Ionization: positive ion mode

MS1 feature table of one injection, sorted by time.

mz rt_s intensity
270.096 798 4.5e1
491.162 798 3.8e1
492.269 798 1.7e1
264.249 798 1.1e1
473.148 798 8.8e0
473.270 799 3.4e1
113.014 799 2.5e1
113.964 799 1.7e1
245.232 799 1.6e1
156.990 799 1.3e1
157.998 799 8.1e0
531.385 799 1.2e1
101.510 799 1.1e1
575.412 799 9.1e0
541.196 800 3.5e1
141.960 800 3.1e1
487.366 800 2.0e1
493.166 800 1.8e1
340.351 800 1.2e1
115.965 800 2.5e1
506.262 800 1.9e1
117.960 800 1.3e1
511.218 800 1.1e1
130.966 800 7.1e0
158.964 801 3.3e1
271.099 801 2.0e1
509.290 801 4.0e1
142.989 801 1.6e1
575.412 801 9.1e0
165.988 802 2.0e1
270.595 802 1.3e1
128.958 802 1.2e1
313.895 802 1.1e1
267.969 802 8.1e0
482.408 802 2.6e1
537.192 803 3.0e1
541.187 803 3.0e1
243.887 803 2.9e1
138.978 803 8.1e0
570.472 804 1.4e1
263.236 804 3.1e1
128.952 804 1.3e1
124.962 804 8.1e0
223.997 805 2.6e1
271.096 805 2.0e1
101.011 805 8.1e0
184.987 806 6.2e1
113.963 806 2.4e1
145.957 806 2.2e1
101.071 806 1.6e1
538.195 806 9.1e0
435.260 807 3.5e1
443.343 807 2.2e1
492.168 807 1.1e1
100.012 807 2.0e1
536.195 807 1.6e1
101.506 807 1.2e1
491.179 808 3.3e1
241.887 808 2.0e1
526.424 808 1.7e1
509.300 808 3.3e1
243.883 808 2.7e1
290.615 809 2.6e1
245.229 809 8.1e0
113.017 809 2.8e1
158.964 810 2.7e1
271.098 810 1.7e1
114.015 810 9.1e0
570.464 810 9.1e0
286.914 810 7.1e0
466.264 810 3.8e1
112.967 810 8.1e0
312.268 811 6.2e1
641.130 811 8.1e0
399.315 811 9.1e0
493.180 812 2.2e1
241.881 812 1.5e1
302.975 812 2.9e1
443.338 812 2.5e1
165.988 812 2.0e1
137.967 812 1.1e1
269.989 812 7.4e0
489.167 813 1.4e1
917.500 814 1.8e1
113.016 814 3.0e1
304.969 814 1.6e1
256.913 815 1.2e1
484.266 815 1.2e1
114.018 815 9.1e0
539.200 815 5.4e1
435.258 815 3.9e1
457.253 816 2.1e1
438.397 816 1.3e1
102.129 816 9.1e0
531.280 816 9.1e0
263.241 816 4.4e1
115.967 816 2.7e1
101.510 816 1.2e1
335.256 816 8.1e0
539.187 817 5.8e1
142.991 817 1.5e1
269.971 817 1.1e1
505.265 818 3.9e1
466.266 818 3.8e1
491.286 818 3.8e1
182.965 819 4.1e1
277.218 819 2.6e1
144.984 819 1.5e1
399.307 819 1.0e1
509.290 820 2.4e1
101.009 820 1.0e1
539.195 820 5.6e1
291.612 820 1.4e1
604.188 820 7.1e0
312.263 821 5.9e1
101.076 821 1.4e1
138.983 821 9.1e0
290.608 821 3.0e1
491.162 822 2.8e1
156.987 822 9.1e0
790.623 822 8.1e0
443.346 822 1.9e1
421.346 822 8.1e0
241.886 823 2.0e1
101.005 823 1.0e1
224.988 823 8.1e0
524.372 823 5.4e1
223.990 823 2.7e1
534.295 823 1.4e1
263.238 824 4.2e1
457.235 824 2.2e1
607.250 824 2.2e1
113.966 824 1.6e1
584.487 824 1.4e1
418.240 825 2.8e1
496.429 825 1.5e1
702.530 825 1.0e1
493.174 826 1.4e1
746.570 826 1.0e1
114.012 826 8.8e0
563.397 826 1.3e1
100.956 826 1.0e1
140.959 826 9.5e0
243.887 827 3.8e1
336.324 827 2.6e1
429.318 827 1.7e1
178.990 827 7.1e0
284.912 828 2.3e1
418.246 828 2.0e1
469.398 828 8.1e0
112.960 829 7.1e0
100.014 830 1.7e1
795.551 830 1.3e1
137.966 830 1.1e1
117.963 831 1.3e1
110.017 831 2.6e1
158.960 831 2.1e1
245.880 831 2.0e1
154.972 831 1.3e1
144.987 831 1.3e1
491.183 832 2.0e1
165.988 832 1.9e1
223.991 833 2.6e1
746.562 833 1.5e1
156.995 833 1.1e1
143.961 833 5.5e1
112.518 833 3.3e1
241.894 833 2.2e1
113.970 833 1.5e1
263.239 834 2.0e1
110.021 834 2.0e1
125.972 834 1.4e1
182.967 836 3.5e1
145.958 836 2.6e1
245.885 836 2.7e1
115.967 836 2.5e1
114.015 836 1.5e1
100.011 837 2.3e1
429.318 837 1.9e1
183.961 837 8.1e0
186.979 837 3.4e1
312.261 837 1.8e1
491.175 837 1.4e1
113.965 838 1.9e1
685.113 838 1.4e1
111.521 838 5.3e1
101.072 838 2.4e1
272.094 838 1.3e1
791.588 838 7.1e0
142.988 839 1.7e1
101.513 839 1.2e1
271.594 839 1.0e1
143.962 839 5.2e1
613.227 840 1.4e1
243.887 840 3.4e1
223.988 840 2.8e1
291.605 840 1.8e1
264.244 841 8.1e0
101.011 841 8.1e0
140.997 841 3.5e1
352.317 841 2.2e1
543.184 842 1.6e1
1022.473 842 1.1e1
284.921 842 2.2e1
467.450 842 1.0e1
502.719 842 9.1e0
542.185 843 2.4e1
484.281 843 2.0e1
443.337 843 1.6e1
541.194 843 5.4e1
186.982 843 3.3e1
263.240 843 2.8e1
987.524 843 1.4e1
917.512 843 1.3e1
102.129 843 9.1e0
575.431 843 8.1e0
337.278 844 4.2e1
578.189 844 3.1e1
115.962 844 1.9e1
117.963 844 1.1e1
290.613 844 5.5e1
141.983 844 3.5e1
537.185 844 3.3e1
125.976 844 9.1e0
965.547 845 6.1e1
449.258 845 3.9e1
452.392 845 2.6e1
269.097 845 2.5e1
109.103 845 1.1e1
701.114 845 7.1e0
537.197 845 3.0e1
158.968 845 1.5e1
817.421 845 1.3e1
599.391 845 1.2e1
397.382 846 1.2e1
165.990 846 1.2e1
111.519 846 4.8e1
304.982 846 1.4e1
156.992 846 1.3e1
815.398 846 1.0e1
355.291 846 8.1e0
540.184 847 5.4e1
261.228 847 3.7e1
112.517 847 2.8e1
536.189 848 2.0e1
243.211 848 1.8e1
457.238 848 1.3e1
613.202 848 9.8e0
271.597 848 2.7e1
538.188 848 1.8e1
165.986 848 1.1e1
312.268 849 3.6e1
291.613 849 2.4e1
468.276 849 1.6e1
399.314 849 1.6e1
579.202 849 1.2e1
707.475 849 1.1e1
140.996 849 4.2e1
245.882 849 1.7e1
781.309 849 8.1e0
114.017 849 7.5e0
511.228 850 2.9e1
917.524 850 1.6e1
814.424 850 1.3e1
713.477 850 1.3e1
352.325 850 4.6e1
243.890 850 3.6e1
261.231 850 2.5e1
452.387 850 2.4e1
1023.466 850 2.1e1
625.829 850 1.0e1
223.991 851 3.7e1
101.008 851 1.4e1
101.508 851 9.7e0
186.981 851 2.6e1
511.234 851 2.3e1
687.127 851 1.8e1
101.510 851 1.4e1
281.243 851 1.2e1
1023.449 852 2.5e1
742.512 852 2.4e1
158.963 852 1.2e1
140.958 852 9.1e0
449.260 852 4.9e1
968.552 852 2.5e1
309.102 852 1.0e1
506.250 853 3.7e1
270.598 853 3.6e1
182.962 853 3.6e1
335.269 853 1.6e1
491.163 853 1.3e1
532.412 853 4.2e1
263.243 853 2.5e1
580.224 853 2.2e1
658.528 853 1.6e1
271.097 854 5.6e1
507.272 854 4.9e1
549.420 854 4.7e1
756.527 854 2.8e1
291.113 854 1.3e1
537.189 854 3.8e1
384.200 854 3.7e1
728.501 854 3.5e1
578.197 854 3.2e1
144.988 854 1.6e1
512.732 854 1.2e1
113.961 854 1.1e1
312.264 855 2.3e1
338.353 855 9.9e0
599.416 855 4.4e1
616.419 855 3.8e1
115.969 855 2.9e1
626.339 855 2.1e1
355.288 855 1.8e1
317.214 855 8.1e0
633.415 856 6.1e1
618.424 856 1.5e1
502.218 856 1.4e1
578.562 856 8.1e0
284.911 856 1.6e1
484.279 856 1.2e1
625.831 856 1.0e1
183.964 856 1.0e1
917.493 856 9.1e0
468.281 857 2.8e1
600.405 857 1.9e1
536.184 857 1.8e1
533.416 857 1.0e1
673.421 857 1.0e1
302.983 857 5.2e1
538.683 857 9.1e0
541.684 857 9.1e0
538.189 858 1.4e1
113.964 858 1.0e1
965.545 859 3.3e1
245.885 859 2.8e1
102.129 859 1.3e1
263.238 860 2.5e1
145.957 860 2.3e1
355.282 860 1.8e1
487.359 860 1.7e1
967.551 860 4.1e1
422.379 860 2.2e1
536.196 860 1.9e1
239.244 860 1.6e1
272.101 860 1.2e1
304.976 861 2.7e1
433.236 861 1.7e1
165.988 861 1.4e1
989.553 861 1.4e1
284.912 861 2.1e1
100.011 862 2.1e1
641.116 862 1.9e1
138.974 862 1.4e1
438.391 862 1.0e1
302.979 863 5.4e1
513.224 863 1.7e1
949.555 864 1.3e1
117.964 864 9.2e0
540.432 864 9.1e0
543.203 864 3.6e1
970.574 864 1.1e1
292.126 864 8.1e0
290.612 865 3.2e1
270.602 865 2.6e1
142.993 865 2.5e1
508.287 865 1.6e1
302.982 865 5.7e1
271.101 865 4.7e1
542.198 865 3.5e1
186.983 865 2.8e1
145.961 865 2.1e1
643.146 865 1.2e1
579.201 865 1.1e1
947.556 865 8.0e0
483.273 866 4.6e1
1023.452 866 2.5e1
506.273 866 2.5e1
399.314 866 1.4e1
417.249 867 2.4e1
367.190 867 2.4e1
270.597 867 2.4e1
101.074 867 2.3e1
100.013 867 1.9e1
291.618 867 3.1e1
113.968 867 1.0e1
182.967 868 3.6e1
337.281 868 1.7e1
352.332 868 1.3e1
114.014 868 1.2e1
512.232 869 2.3e1
494.473 869 8.1e0
140.997 869 4.0e1
186.987 869 3.7e1
485.292 870 6.2e1
292.116 870 1.4e1
511.231 870 1.2e1
422.388 870 1.1e1
138.979 870 8.6e0
270.602 870 2.4e1
